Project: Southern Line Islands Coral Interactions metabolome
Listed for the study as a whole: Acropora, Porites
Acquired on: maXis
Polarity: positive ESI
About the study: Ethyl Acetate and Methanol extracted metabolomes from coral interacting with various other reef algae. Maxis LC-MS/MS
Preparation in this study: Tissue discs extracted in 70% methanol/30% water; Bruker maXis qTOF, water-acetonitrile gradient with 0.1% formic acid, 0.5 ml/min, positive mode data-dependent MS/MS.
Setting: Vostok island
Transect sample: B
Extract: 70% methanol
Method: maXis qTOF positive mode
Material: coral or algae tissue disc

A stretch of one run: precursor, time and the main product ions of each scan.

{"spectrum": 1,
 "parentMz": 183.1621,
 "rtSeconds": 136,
 "productMz": [126.9790, 138.9691, 124.9831, 156.9809, 113.9706, 121.9883, 155.0020, 134.9496, 115.9768, 174.9953],
 "intensity": [100, 79, 76, 69, 55, 54, 54, 49, 47, 45]}

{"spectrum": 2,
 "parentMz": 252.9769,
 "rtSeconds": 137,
 "productMz": [198.9449, 234.9749, 235.9664, 216.9564, 204.9484, 146.0336, 192.9560, 134.9566, 177.9212, 216.9706],
 "intensity": [100, 64, 61, 59, 43, 40, 37, 33, 33, 33]}

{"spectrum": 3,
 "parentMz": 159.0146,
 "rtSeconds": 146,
 "productMz": [133.9895, 117.0834, 156.9759, 115.9779, 98.9666, 124.9786, 138.0284, 142.9959, 116.9348, 144.9868],
 "intensity": [100, 65, 64, 61, 55, 55, 53, 53, 49, 43]}

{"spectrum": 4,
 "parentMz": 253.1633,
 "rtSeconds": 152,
 "productMz": [216.9620, 234.9739, 198.9441, 132.9180, 163.9419, 200.9406, 209.9712, 177.0303, 235.9695, 119.0949],
 "intensity": [100, 93, 90, 51, 42, 37, 36, 35, 35, 33]}

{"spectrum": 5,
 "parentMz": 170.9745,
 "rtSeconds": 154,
 "productMz": [116.9388, 152.9594, 110.9816, 134.9531, 135.0052, 126.9736, 155.0417, 143.1139],
 "intensity": [100, 88, 50, 42, 41, 33, 28, 5]}

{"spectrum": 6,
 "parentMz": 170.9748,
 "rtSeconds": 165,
 "productMz": [134.9483, 116.9372, 98.9627, 152.9693, 170.9759, 116.9671, 118.9386, 105.9610],
 "intensity": [100, 85, 34, 34, 29, 26, 25, 12]}

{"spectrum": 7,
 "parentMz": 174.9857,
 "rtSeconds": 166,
 "productMz": [138.9624, 174.9858, 156.9749, 116.9413, 148.9562, 161.1278, 98.0658, 122.9591, 120.9513, 100.9567],
 "intensity": [100, 66, 43, 26, 26, 22, 21, 21, 19, 18]}

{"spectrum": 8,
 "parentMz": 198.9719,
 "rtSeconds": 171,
 "productMz": [174.9882, 138.9603, 116.9404, 128.0322, 139.9677, 121.9575, 97.9475, 158.9857, 175.0101, 110.1027],
 "intensity": [100, 83, 59, 54, 50, 47, 46, 45, 44, 43]}

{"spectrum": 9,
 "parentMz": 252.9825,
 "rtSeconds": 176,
 "productMz": [234.9667, 198.9439, 216.9421, 216.9749, 121.0842, 194.9269, 217.9483, 216.9385, 235.9824, 161.1531],
 "intensity": [100, 88, 70, 50, 48, 46, 45, 44, 38, 37]}

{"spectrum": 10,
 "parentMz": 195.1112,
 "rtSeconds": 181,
 "productMz": [156.9744, 174.9851, 175.0339, 166.9682, 140.9245, 138.9639, 123.0878, 97.9716, 168.9183, 140.9599],
 "intensity": [100, 73, 61, 45, 36, 32, 31, 22, 19, 15]}

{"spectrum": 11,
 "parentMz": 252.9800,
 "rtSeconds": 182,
 "productMz": [234.9667, 198.9455, 216.9527, 137.1273, 219.9393, 139.9692, 177.9319, 217.9394, 201.8854, 217.9748],
 "intensity": [100, 85, 57, 51, 43, 37, 36, 36, 35, 35]}

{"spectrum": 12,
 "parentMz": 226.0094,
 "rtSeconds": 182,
 "productMz": [174.9944, 156.9812, 138.9779, 117.0468, 114.9310, 146.0000, 150.9720, 116.9392, 120.9623, 152.9890],
 "intensity": [100, 82, 46, 44, 41, 40, 40, 34, 34, 33]}

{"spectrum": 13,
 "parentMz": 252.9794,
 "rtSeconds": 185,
 "productMz": [198.9426, 216.9452, 135.9527, 200.9301, 199.9390, 89.9487, 120.0919, 235.9694, 123.9749, 161.9171],
 "intensity": [100, 55, 46, 46, 44, 43, 42, 42, 41, 40]}

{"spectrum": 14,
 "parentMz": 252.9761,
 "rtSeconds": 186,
 "productMz": [198.9459, 216.9551, 234.9676, 169.1331, 199.9471, 93.1308, 152.9619, 185.9401, 138.9725, 141.0805],
 "intensity": [100, 80, 52, 38, 30, 29, 29, 29, 28, 28]}

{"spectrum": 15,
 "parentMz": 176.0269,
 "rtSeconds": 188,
 "productMz": [138.9624, 156.9685, 97.9633, 140.9699, 157.9681, 106.9953, 115.9726, 166.9734, 158.9762, 101.9591],
 "intensity": [100, 79, 42, 42, 37, 33, 32, 32, 31, 27]}

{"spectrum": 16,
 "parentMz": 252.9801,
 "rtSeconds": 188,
 "productMz": [234.9658, 166.9759, 216.9531, 198.9497, 199.9270, 185.9212, 199.9314, 218.9548, 183.9209, 207.0969],
 "intensity": [100, 46, 45, 43, 39, 35, 33, 30, 26, 26]}

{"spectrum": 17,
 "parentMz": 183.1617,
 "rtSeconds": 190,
 "productMz": [124.9809, 126.9760, 176.9112, 98.9698, 116.9828, 133.0465, 125.9775, 144.0058, 113.9728, 114.9630],
 "intensity": [100, 85, 59, 56, 54, 52, 46, 46, 43, 42]}

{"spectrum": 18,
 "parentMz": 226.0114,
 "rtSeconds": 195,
 "productMz": [138.9735, 128.0705, 185.0320, 156.9902, 166.9668, 122.9641, 145.9615, 148.9566, 134.9451, 126.0490],
 "intensity": [100, 68, 61, 58, 47, 45, 45, 45, 43, 42]}

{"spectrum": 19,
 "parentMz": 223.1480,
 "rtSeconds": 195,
 "productMz": [138.9765, 156.9869, 120.9664, 170.9552, 184.9801, 131.0133, 196.9553, 96.9416, 147.0795, 176.9986],
 "intensity": [100, 64, 61, 60, 55, 50, 48, 47, 45, 44]}

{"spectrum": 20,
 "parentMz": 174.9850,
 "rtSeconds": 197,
 "productMz": [133.9849, 140.9688, 156.9721, 120.9652, 158.9874, 121.0054, 123.9616, 138.9631, 122.9597, 134.9543],
 "intensity": [100, 74, 66, 65, 53, 49, 48, 35, 33, 33]}

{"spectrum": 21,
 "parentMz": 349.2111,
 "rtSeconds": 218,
 "productMz": [349.2089, 263.9763, 337.7880, 320.9023, 138.1033, 161.0369, 270.0028, 177.0542, 324.9117, 214.9293],
 "intensity": [100, 18, 18, 17, 17, 17, 17, 17, 16, 15]}

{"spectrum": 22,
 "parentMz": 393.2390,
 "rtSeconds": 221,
 "productMz": [393.2401, 149.0334, 230.9436, 354.4131, 201.9221, 177.0621, 341.8903, 129.1224, 140.0893, 316.9991],
 "intensity": [100, 33, 24, 20, 19, 17, 17, 17, 17, 17]}

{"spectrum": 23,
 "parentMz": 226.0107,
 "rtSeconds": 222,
 "productMz": [138.9727, 120.9584, 156.9855, 184.9860, 91.0678, 166.9657, 122.9686, 137.9677, 174.9973, 101.9571],
 "intensity": [100, 74, 64, 47, 45, 45, 44, 38, 38, 35]}

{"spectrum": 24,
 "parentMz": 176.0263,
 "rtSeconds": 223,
 "productMz": [156.9761, 138.9634, 120.9529, 107.0539, 88.9847, 134.9543, 158.9773, 106.9756, 126.9781, 163.0512],
 "intensity": [100, 81, 57, 55, 42, 41, 41, 40, 38, 38]}

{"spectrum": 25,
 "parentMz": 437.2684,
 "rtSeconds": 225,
 "productMz": [437.2697, 362.9627, 336.1183, 352.4300, 283.8673, 383.3664, 181.0948, 201.1395, 277.2230, 319.1432],
 "intensity": [100, 14, 13, 12, 12, 12, 11, 10, 10, 10]}

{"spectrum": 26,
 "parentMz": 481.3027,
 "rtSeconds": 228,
 "productMz": [481.3015, 176.0835, 390.8935, 479.2658, 127.1015, 396.8940, 391.8976, 256.9925, 403.2760, 221.0418],
 "intensity": [100, 43, 40, 35, 34, 32, 31, 30, 26, 26]}

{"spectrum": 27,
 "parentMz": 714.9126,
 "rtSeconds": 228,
 "productMz": [310.1917, 168.0838, 560.3538, 205.1395, 637.8548, 631.5265, 541.8136, 252.1558, 307.0179, 309.1245],
 "intensity": [100, 51, 39, 36, 36, 35, 34, 32, 32, 32]}

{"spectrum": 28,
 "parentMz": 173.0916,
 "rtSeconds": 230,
 "productMz": [138.9619, 156.9777, 120.9616, 90.9861, 144.0895, 98.9706, 166.9657, 113.0546, 91.9112, 92.9062],
 "intensity": [100, 37, 36, 30, 28, 26, 24, 23, 21, 17]}

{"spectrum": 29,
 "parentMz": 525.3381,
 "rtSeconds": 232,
 "productMz": [525.3326, 336.2059, 381.7585, 236.9552, 326.2370, 405.3813, 295.2163, 390.8502, 107.9744, 392.9104],
 "intensity": [100, 28, 24, 24, 23, 23, 20, 20, 19, 18]}

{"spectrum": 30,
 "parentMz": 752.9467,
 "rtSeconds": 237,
 "productMz": [409.2761, 650.1138, 644.3713, 301.1555, 391.2123, 605.8279, 630.8814, 412.2874, 240.1339, 410.2691],
 "intensity": [100, 65, 53, 50, 45, 45, 43, 41, 39, 39]}
